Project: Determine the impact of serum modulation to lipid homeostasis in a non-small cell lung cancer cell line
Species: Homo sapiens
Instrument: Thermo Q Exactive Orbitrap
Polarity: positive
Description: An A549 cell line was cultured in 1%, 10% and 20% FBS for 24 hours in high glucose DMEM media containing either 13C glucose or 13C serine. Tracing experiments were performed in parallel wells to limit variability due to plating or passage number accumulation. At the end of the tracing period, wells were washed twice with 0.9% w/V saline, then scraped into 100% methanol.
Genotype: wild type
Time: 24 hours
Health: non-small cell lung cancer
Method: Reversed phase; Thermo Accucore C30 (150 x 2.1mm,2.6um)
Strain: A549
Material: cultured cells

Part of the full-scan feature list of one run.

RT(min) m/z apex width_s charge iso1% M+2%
20.15 1352.349 1.9e5 10 1 116 -
20.15 1022.303 1.3e5 7 1 75 62
20.15 784.665 7.9e4 20 - - -
20.15 850.668 7.5e4 14 - - -
20.15 925.270 6.9e4 8 - - -
20.15 796.619 6.0e4 13 - - -
20.16 778.651 1.2e5 14 - - -
20.16 1031.287 1.0e5 6 1 94 81
20.16 964.252 8.6e4 3 - - -
20.16 785.673 7.6e4 11 - - -
20.16 591.225 7.4e4 49 - - -
20.16 1314.315 7.2e4 11 - - -
20.16 800.617 7.0e4 8 - - -
20.16 828.687 6.5e4 3 - - -
20.16 718.385 6.4e4 10 - - -
20.16 998.286 6.1e4 8 - - -
20.17 845.673 1.2e5 14 1 80 -
20.17 774.600 9.6e4 12 1 73 -
20.17 965.251 8.8e4 6 1 79 -
20.17 963.251 8.2e4 5 - - -
20.17 848.683 8.1e4 8 - - -
20.17 746.520 8.1e4 14 - - -
20.17 425.214 7.9e4 108 - - -
20.17 415.036 7.3e4 8 - - -
20.17 825.656 7.2e4 4 - - -
20.17 424.451 6.9e4 3 - - -
20.17 306.191 6.5e4 51 - - -
20.17 826.683 6.1e4 8 - - -
20.17 303.195 6.1e4 18 - - -
20.18 1021.303 1.4e5 6 - - -
20.18 849.685 1.1e5 12 - - -
20.18 843.666 9.4e4 10 - - -
20.18 831.699 7.0e4 9 - - -
20.18 277.082 6.5e4 46 - - -
20.18 225.060 6.2e4 13 - - -
20.18 763.415 6.2e4 37 - - -
20.18 816.647 2.8e5 15 1 49 42
20.18 819.658 1.8e5 15 1 55 105
20.18 420.222 1.6e5 108 - - -
20.18 988.270 9.0e4 4 - - -
20.18 781.783 8.1e4 6 - - -
20.18 896.295 6.7e4 11 - - -
20.18 848.515 6.1e4 17 - - -
20.18 449.432 6.0e4 14 - - -
20.19 791.681 1.9e5 12 1 36 51
20.19 484.472 1.6e5 10 1 38 -
20.19 1356.349 1.4e5 7 1 57 -
20.19 467.445 1.0e5 10 - - -
20.19 844.669 1.0e5 13 - - -
20.19 780.780 9.9e4 10 - - -
20.19 824.652 9.5e4 13 - - -
20.19 575.257 7.0e4 6 - - -
20.19 391.284 6.9e4 30 - - -
20.19 892.541 6.5e4 5 - - -
20.19 512.504 6.2e4 18 - - -
20.19 607.392 6.0e4 15 - - -
20.19 852.249 6.0e4 6 - - -
20.20 809.650 2.0e5 12 1 49 -
20.20 842.662 1.8e5 12 - - -
20.20 847.679 1.4e5 14 - - -
20.20 797.702 1.1e5 11 1 54 91
20.20 795.694 9.0e4 11 - - -
20.20 689.198 7.3e4 9 - - -
20.22 841.744 1.5e5 4 2 122 -
20.22 801.715 8.0e4 11 - - -
20.22 841.244 7.7e4 6 - - -
20.23 823.671 8.9e4 13 - - -
20.23 839.700 7.8e4 11 - - -
20.23 541.793 7.1e4 8 - - -
20.23 796.700 6.7e4 8 - - -
20.24 726.624 1.1e5 17 1 48 -
20.26 829.692 8.5e4 8 - - -
20.27 341.157 6.2e4 13 - - -
20.27 533.528 6.1e4 11 - - -
20.28 659.634 2.2e5 5 1 44 -
20.28 652.533 1.1e5 6 - - -
20.29 596.566 2.3e5 6 1 57 -
20.29 332.320 1.6e5 5 - - -
20.29 344.320 1.6e5 6 - - -
20.29 489.478 1.1e5 29 - - -
20.29 1293.385 9.9e4 5 1 93 -
20.29 1292.384 7.3e4 5 - - -
20.31 1040.279 7.7e4 4 1 102 110
20.31 742.619 7.2e4 13 - - -
20.32 249.185 6.9e4 64 - - -
20.35 920.310 1.7e5 7 - - -
20.35 776.786 6.0e4 7 - - -
20.37 740.639 2.8e5 12 1 62 -
20.37 921.312 1.6e5 6 1 79 50
20.37 597.222 6.2e4 18 - - -
20.40 737.757 9.3e4 11 - - -
20.40 768.671 6.5e4 12 - - -
20.42 878.254 1.4e5 6 - - -
20.42 906.672 7.1e4 32 - - -
20.43 878.755 2.8e5 6 2 126 -
20.43 736.753 1.8e5 8 - - -
20.43 745.594 1.1e5 12 - - -
20.43 686.439 6.8e4 31 - - -
20.43 253.195 6.3e4 20 - - -
20.43 820.711 6.1e4 4 - - -
20.44 549.416 8.4e4 22 - - -
20.44 283.030 6.6e4 59 - - -
20.44 519.138 6.6e4 69 - - -
20.44 718.385 6.5e4 36 - - -
20.44 848.514 6.5e4 9 - - -
20.44 430.087 6.1e4 10 - - -
20.45 310.310 1.8e5 7 - - -
20.45 610.625 1.2e5 9 1 43 -
20.45 1097.319 1.2e5 5 1 64 -
20.45 1039.271 1.0e5 6 - - -
20.45 285.009 7.5e4 15 - - -
20.45 327.141 7.4e4 259 - - -
20.45 1105.307 7.2e4 5 1 105 -
20.45 1292.313 6.8e4 11 - - -
20.45 390.110 6.6e4 49 - - -
20.45 225.060 6.2e4 21 - - -
20.45 1228.297 6.0e4 15 - - -
20.45 521.326 6.0e4 3 - - -
20.46 380.264 6.7e4 36 - - -
20.46 584.292 6.6e4 11 - - -
20.47 523.452 7.5e4 51 - - -
20.47 547.519 7.3e4 12 - - -
20.47 520.395 7.3e4 64 - - -
20.47 770.649 6.9e4 14 - - -
20.47 607.456 6.5e4 13 - - -
20.47 694.719 6.4e4 4 - - -
20.48 1095.322 9.5e4 6 1 107 -
20.48 558.488 8.2e4 7 - - -
20.48 834.826 6.9e4 11 - - -
20.48 447.117 6.8e4 19 - - -
20.48 1037.268 6.7e4 8 1 103 -
20.48 540.534 6.0e4 12 - - -
20.49 369.351 9.4e4 7 - - -
20.49 828.704 8.8e4 8 - - -
20.50 1378.327 6.9e4 12 - - -
20.51 789.684 2.9e5 11 1 46 26
20.51 706.743 2.7e5 8 1 54 -
20.51 497.259 7.2e4 62 - - -
20.51 543.339 6.3e4 12 - - -
20.51 217.105 6.0e4 26 - - -
20.52 827.700 1.5e5 12 - - -
20.52 689.716 8.4e4 8 - - -
20.53 647.458 1.7e5 6 1 44 -
20.53 1368.402 8.3e4 4 - - -
20.53 273.184 6.4e4 31 - - -
20.57 1367.402 7.1e4 4 - - -
20.58 613.163 6.1e4 14 - - -
20.58 1115.298 8.7e4 4 1 106 -
20.58 1114.298 7.4e4 4 - - -
20.58 726.624 6.3e4 10 - - -
20.59 602.590 6.5e4 4 - - -
20.60 789.621 1.6e5 12 1 51 36
20.60 848.758 6.8e4 4 - - -
20.61 831.695 2.2e5 13 1 56 41
20.61 856.693 1.5e5 6 1 56 58
20.62 915.264 2.4e5 5 2 141 -
20.62 381.297 6.1e4 23 - - -
20.63 850.673 2.7e5 5 1 47 -
20.63 838.725 1.5e5 6 1 51 77
20.63 842.738 1.1e5 5 - - -
20.63 803.690 1.1e5 14 - - -
20.63 918.763 8.5e4 5 - - -
20.63 860.708 8.2e4 4 - - -
20.63 850.764 6.2e4 3 - - -
20.63 669.612 6.0e4 4 - - -
20.64 642.603 1.9e5 8 - - -
20.64 785.670 1.7e5 10 - - -
20.64 810.681 1.3e5 5 1 35 -
20.64 591.564 9.5e4 45 - - -
20.64 584.561 7.9e4 21 - - -
20.64 844.746 7.8e4 5 - - -
20.64 636.582 7.7e4 4 - - -
20.64 558.545 6.6e4 5 - - -
20.64 652.627 6.3e4 4 - - -
20.64 635.501 6.0e4 6 - - -
20.65 627.615 1.9e5 6 1 42 86
20.65 617.581 1.9e5 6 1 45 35
20.65 341.305 1.7e5 11 - - -
20.65 625.608 1.5e5 6 1 55 -
20.65 653.631 1.4e5 6 1 50 104
20.65 631.629 1.2e5 6 1 39 -
20.65 344.315 1.1e5 5 - - -
20.65 578.569 1.0e5 23 - - -
20.65 316.284 9.2e4 6 - - -
20.65 651.624 9.2e4 5 - - -
20.65 650.559 9.1e4 5 - - -
20.65 632.571 8.9e4 4 - - -
20.65 630.563 8.2e4 4 - - -
20.65 537.572 6.3e4 3 - - -
20.66 640.585 1.3e5 6 - - -
20.66 342.299 9.6e4 7 - - -
20.66 657.643 9.2e4 7 - - -
20.66 633.636 8.6e4 5 - - -
20.66 623.601 7.3e4 5 - - -
20.66 660.593 6.8e4 4 - - -
20.66 592.566 6.5e4 8 - - -
20.67 802.687 2.2e5 14 - - -
20.67 994.329 2.0e5 7 1 83 75
20.67 648.552 1.8e5 6 1 41 -
20.67 313.273 1.5e5 9 - - -
20.67 634.576 1.0e5 5 - - -
20.67 622.538 7.9e4 5 - - -
20.67 635.641 7.2e4 4 - - -
20.67 439.378 6.3e4 4 - - -
20.68 661.537 9.6e4 14 - - -
20.69 654.666 1.3e5 5 - - -
20.69 700.730 1.1e5 4 - - -
20.70 1181.328 7.3e4 3 - - -
20.70 614.179 7.0e4 19 - - -
20.70 521.490 6.5e4 22 - - -
20.70 800.652 6.3e4 13 - - -
20.71 670.611 1.3e5 5 - - -
20.71 652.642 1.0e5 6 - - -
20.71 763.414 8.2e4 231 - - -
20.71 605.598 7.3e4 21 - - -
20.71 596.378 6.4e4 5 - - -
20.71 389.250 6.3e4 3 - - -
20.71 262.165 6.0e4 44 - - -
20.72 577.565 2.4e5 18 - - -
20.72 1170.340 1.3e5 5 1 95 70
20.72 1169.340 9.6e4 6 - - -
20.72 1113.289 8.9e4 5 1 97 76
20.72 378.212 6.1e4 38 - - -
20.73 630.620 1.4e5 9 - - -
20.73 543.339 7.5e4 5 - - -
20.73 491.374 6.8e4 53 - - -
20.73 518.497 6.7e4 44 - - -
20.73 587.311 6.6e4 39 - - -
20.73 1180.327 6.5e4 3 - - -
20.75 940.852 1.4e5 6 - - -
20.76 563.534 1.3e5 19 1 49 -
20.76 945.809 1.3e5 6 1 55 -
20.76 401.075 6.4e4 13 - - -
20.77 906.848 8.1e4 8 1 60 -
20.78 822.827 1.1e5 8 1 54 -
20.78 941.856 9.8e4 6 - - -
20.79 952.274 2.3e5 5 2 183 -
20.80 526.518 6.9e4 15 - - -
20.80 824.737 6.5e4 4 - - -
20.80 1228.297 6.0e4 14 - - -
20.81 812.697 1.4e5 6 - - -
20.81 622.613 9.7e4 7 1 61 -
20.81 840.699 7.9e4 4 - - -
20.81 834.678 7.2e4 4 - - -
20.81 828.752 6.8e4 4 - - -
20.81 596.290 6.5e4 25 - - -
20.82 1189.318 7.9e4 4 - - -
20.83 1188.318 6.1e4 5 - - -
20.86 842.719 1.2e5 13 1 62 -
20.86 504.496 6.9e4 15 - - -
20.88 1378.324 6.5e4 8 - - -
20.89 841.715 2.3e5 13 - - -
20.89 503.493 1.6e5 22 - - -
20.89 1000.287 6.2e4 7 - - -
20.90 938.837 1.0e5 8 1 54 -
20.90 549.416 7.6e4 12 - - -
20.90 447.116 6.0e4 6 - - -
20.92 477.464 1.2e5 54 - - -
20.92 482.153 6.5e4 60 - - -
20.92 818.831 6.1e4 7 - - -
20.93 1068.347 1.9e5 6 1 92 89
20.93 852.647 6.0e4 5 - - -
20.94 876.713 6.8e4 10 - - -
20.94 763.594 6.6e4 5 - - -
20.95 648.629 7.6e4 6 - - -
20.95 322.294 7.0e4 224 - - -
20.95 267.089 6.9e4 33 - - -
20.95 401.075 6.4e4 17 - - -
20.96 989.281 2.4e5 5 - - -
20.96 829.746 2.1e5 13 - - -
20.96 874.707 1.0e5 18 - - -
20.96 1243.359 8.3e4 6 - - -
20.96 578.437 7.7e4 25 - - -
20.96 1072.343 6.0e4 4 - - -
20.96 1230.364 2.5e5 6 1 112 -
20.96 875.710 9.8e4 18 - - -
20.97 823.726 2.8e5 12 1 51 94
20.97 1244.357 1.1e5 5 1 120 85
20.97 1187.309 6.9e4 4 1 109 -
20.97 892.541 6.5e4 23 - - -
20.97 251.149 6.4e4 23 - - -
20.97 613.162 6.1e4 36 - - -
20.98 778.799 2.0e5 8 1 57 -
20.98 831.753 2.0e5 12 1 44 -
20.98 873.703 1.2e5 17 - - -
20.98 830.749 1.2e5 13 - - -
20.98 802.667 9.6e4 21 - - -
20.98 835.765 8.7e4 9 - - -
20.98 1255.341 8.0e4 4 - - -
20.98 877.717 7.7e4 13 - - -
20.98 844.678 7.5e4 15 - - -
20.98 839.778 6.5e4 5 - - -
20.98 763.216 6.4e4 13 - - -
20.99 297.184 7.0e4 43 - - -
20.99 480.244 6.8e4 10 - - -
20.99 343.136 6.4e4 6 - - -
21.00 827.739 2.5e5 15 1 50 -
21.00 526.500 1.3e5 101 - - -
21.00 870.694 1.1e5 17 1 55 60
21.00 391.284 8.4e4 22 - - -
21.00 788.573 8.2e4 368 - - -
21.00 716.435 7.1e4 19 - - -
21.01 322.176 8.5e4 6 - - -
21.01 251.185 7.2e4 165 - - -
21.01 347.169 6.0e4 16 - - -
21.02 833.759 1.2e5 15 - - -
21.02 570.544 7.9e4 10 - - -
21.02 895.640 6.2e4 6 - - -
21.03 661.538 1.0e5 6 - - -
21.03 851.251 7.6e4 137 - - -
21.03 998.287 6.0e4 31 - - -
21.04 1228.296 6.2e4 6 - - -
21.05 773.626 9.7e4 14 1 61 -
21.05 1263.337 7.6e4 4 - - -
21.05 624.628 7.4e4 8 - - -
21.05 796.701 6.9e4 10 - - -
21.07 798.681 6.2e4 6 - - -
21.10 1026.291 2.6e5 5 2 166 -
21.10 731.763 7.0e4 6 - - -
21.11 610.595 7.0e4 14 - - -
21.11 515.412 6.1e4 13 - - -
21.13 748.790 2.3e5 8 1 62 -
21.13 262.164 6.2e4 19 - - -
21.13 584.291 6.1e4 11 - - -
21.14 621.628 1.4e5 8 1 56 -
21.14 908.791 8.1e4 5 - - -
21.14 607.456 6.5e4 14 - - -
21.15 561.485 2.0e5 7 1 36 -
21.15 283.262 1.7e5 7 - - -
21.15 540.534 7.7e4 16 - - -
21.16 493.480 8.9e4 33 - - -
21.16 666.639 8.3e4 7 - - -
21.17 1305.385 2.4e5 6 1 117 88
21.17 1143.366 1.9e5 6 1 85 59
21.17 1318.378 1.1e5 6 1 87 -
21.17 1328.361 7.4e4 3 - - -
21.17 391.283 6.5e4 2 - - -
21.18 1142.367 1.5e5 6 - - -
21.18 543.339 7.5e4 7 - - -
21.18 1317.379 7.4e4 5 - - -
21.19 541.793 8.4e4 8 - - -
21.19 539.522 7.1e4 10 - - -
21.20 1304.382 2.2e5 7 - - -
21.20 817.651 2.1e5 8 1 55 -
21.20 1321.372 9.5e4 5 - - -
21.20 852.248 7.6e4 37 - - -
21.20 602.333 6.4e4 6 - - -
21.20 1330.363 6.2e4 3 - - -
21.20 614.178 6.1e4 10 - - -
21.21 517.509 1.4e5 21 - - -
21.21 822.674 6.3e4 15 - - -
21.22 322.176 9.5e4 8 - - -
21.23 390.110 6.6e4 19 - - -
21.23 285.009 6.0e4 9 - - -
21.25 1063.301 2.1e5 6 - - -
21.25 426.306 6.6e4 20 - - -
21.26 630.331 1.4e5 118 - - -
21.27 934.879 1.0e5 7 - - -
21.29 341.304 2.4e5 9 1 20 -
21.29 670.635 1.4e5 6 - - -
21.29 572.523 9.5e4 19 - - -
21.29 311.146 6.4e4 67 - - -
21.29 663.531 6.1e4 3 - - -
21.30 689.568 1.3e5 10 1 51 -
21.30 880.760 8.4e4 10 - - -
21.31 248.058 1.1e5 946 - - -
21.31 864.874 1.0e5 11 1 63 -
21.31 818.718 9.4e4 12 - - -
21.31 746.519 6.0e4 15 - - -
21.32 598.615 6.5e4 3 - - -
21.32 586.577 6.5e4 4 - - -
21.33 900.780 6.2e4 2 - - -
21.35 538.162 6.7e4 94 - - -
21.37 401.075 7.1e4 73 - - -
21.37 283.030 7.1e4 28 - - -
21.37 620.598 6.8e4 6 - - -
21.37 453.238 6.6e4 13 - - -
21.37 582.206 6.2e4 62 - - -
21.38 1100.310 2.1e5 5 - - -
21.38 1378.401 1.8e5 6 1 119 -
21.38 1216.385 1.5e5 6 1 108 100
21.38 596.290 6.5e4 15 - - -
21.38 376.233 6.3e4 30 - - -
21.38 515.411 6.3e4 7 - - -
21.39 788.893 1.1e5 6 1 65 -
21.39 516.292 9.3e4 162 - - -
21.39 336.325 8.3e4 219 - - -
21.39 426.306 7.3e4 58 - - -
21.39 255.174 7.0e4 17 - - -
21.39 614.179 6.7e4 34 - - -
21.39 1391.397 6.7e4 3 1 118 -
21.39 716.436 6.0e4 10 - - -
21.39 541.792 6.0e4 6 - - -
21.40 1250.300 6.9e4 12 - - -
21.40 1220.383 6.8e4 3 - - -
21.41 829.715 7.8e4 15 - - -
21.41 760.462 7.4e4 41 - - -
21.42 908.236 7.7e4 9 - - -
21.42 830.664 7.5e4 9 - - -
21.42 1336.348 7.2e4 6 - - -
